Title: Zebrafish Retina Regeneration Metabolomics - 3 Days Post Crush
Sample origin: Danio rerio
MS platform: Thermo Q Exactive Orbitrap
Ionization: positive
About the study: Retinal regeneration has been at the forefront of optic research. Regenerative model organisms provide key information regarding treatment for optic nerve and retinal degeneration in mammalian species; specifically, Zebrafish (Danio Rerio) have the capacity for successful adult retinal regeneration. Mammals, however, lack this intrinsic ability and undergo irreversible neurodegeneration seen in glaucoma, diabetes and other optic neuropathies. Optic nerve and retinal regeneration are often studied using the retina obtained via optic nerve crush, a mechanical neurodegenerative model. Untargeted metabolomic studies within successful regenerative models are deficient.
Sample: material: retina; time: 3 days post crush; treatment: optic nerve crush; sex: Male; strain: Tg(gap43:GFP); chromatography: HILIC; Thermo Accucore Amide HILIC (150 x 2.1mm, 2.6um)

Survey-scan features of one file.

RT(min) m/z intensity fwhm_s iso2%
8.39 307.161 1.5e5 5 -
8.44 111.010 1.8e6 8 4
8.44 241.999 1.3e6 7 30
8.44 129.020 1.3e6 9 -
8.44 169.046 8.8e5 9 18
8.44 82.014 5.3e5 10 -
8.44 146.030 5.0e5 9 17
8.44 179.991 3.2e5 15 -
8.44 310.037 3.1e5 10 -
8.44 170.066 2.1e5 9 -
8.44 155.030 1.8e5 8 -
8.44 268.960 1.5e5 10 -
8.44 225.055 1.5e5 13 -
8.44 225.986 1.4e5 7 -
8.44 132.014 1.4e5 7 -
8.46 152.036 1.9e6 9 5
8.46 79.022 8.7e5 10 -
8.46 265.015 6.3e5 6 30
8.46 223.989 5.1e5 7 -
8.46 82.538 5.1e5 9 -
8.46 94.046 4.7e5 8 -
8.46 203.007 3.7e5 10 -
8.46 192.062 2.9e5 12 -
8.46 68.983 2.8e5 9 -
8.46 333.053 2.6e5 8 -
8.46 114.004 2.4e5 9 -
8.46 123.040 1.8e5 7 -
8.46 86.993 1.6e5 8 -
8.46 224.990 1.4e5 7 -
8.47 199.131 1.9e5 10 -
8.47 207.986 1.5e5 8 -
8.47 360.014 1.3e5 12 -
8.49 224.051 2.0e6 7 15
8.49 161.980 1.7e5 12 -
8.51 114.066 1.0e6 4 -
8.53 122.097 3.0e6 7 -
8.53 243.143 3.1e5 4 -
8.53 401.090 1.5e5 12 -
8.53 362.008 1.4e5 12 -
8.54 361.190 2.5e5 7 -
8.56 357.249 1.6e6 13 -
8.56 276.023 4.3e5 18 -
8.56 246.033 3.7e5 19 -
8.56 93.045 2.2e5 7 -
8.56 110.070 1.5e5 26 -
8.56 220.647 1.4e5 16 -
8.58 242.642 1.9e6 13 -
8.59 333.115 5.0e5 17 -
8.59 156.099 2.7e5 5 -
8.59 156.056 2.7e5 6 -
8.59 298.005 2.2e5 15 -
8.59 453.074 1.7e5 12 -
8.59 431.092 1.6e5 14 -
8.61 156.080 1.7e6 10 -
8.61 104.107 5.7e5 4 -
8.61 123.079 2.9e5 4 -
8.61 156.090 2.2e5 9 -
8.61 355.097 1.9e5 16 -
8.61 212.103 1.8e5 6 -
8.66 324.125 4.7e5 27 -
8.66 123.079 3.4e5 14 -
8.66 233.149 3.0e5 12 -
8.68 309.165 1.4e6 13 -
8.68 185.128 1.1e6 12 -
8.68 79.022 8.8e5 8 -
8.68 333.128 2.2e5 16 -
8.68 255.145 1.6e5 7 -
8.70 261.037 1.1e6 25 -
8.70 369.249 4.9e5 10 -
8.70 175.119 3.8e5 37 -
8.70 156.086 2.3e5 16 -
8.70 156.129 1.6e5 10 -
8.72 205.155 7.2e5 22 -
8.72 156.083 3.8e5 18 -
8.72 373.068 3.5e5 24 -
8.72 325.135 1.7e5 27 -
8.73 375.066 1.9e5 18 -
8.75 444.031 2.0e5 4 -
8.75 606.084 1.6e5 4 -
8.77 399.144 2.1e6 29 5
8.77 851.263 3.0e5 8 -
8.79 325.160 2.6e5 10 -
8.79 319.999 1.6e5 19 -
8.80 156.084 2.6e5 20 -
8.80 243.158 2.2e5 8 -
8.80 110.074 1.4e5 16 -
8.82 200.041 9.9e5 23 -
8.82 283.019 3.2e5 23 -
8.82 206.055 1.8e5 30 -
8.82 305.001 1.4e5 20 -
8.86 292.000 1.5e5 23 -
8.87 164.008 3.3e5 28 -
8.87 185.990 1.8e5 22 -
8.87 262.907 1.4e5 17 -
8.91 427.095 1.1e6 15 9
8.91 449.077 4.4e5 15 -
8.91 164.930 2.3e5 21 -
8.93 142.948 5.2e5 24 -
8.94 132.077 8.2e5 20 -
8.94 104.107 3.9e5 5 -
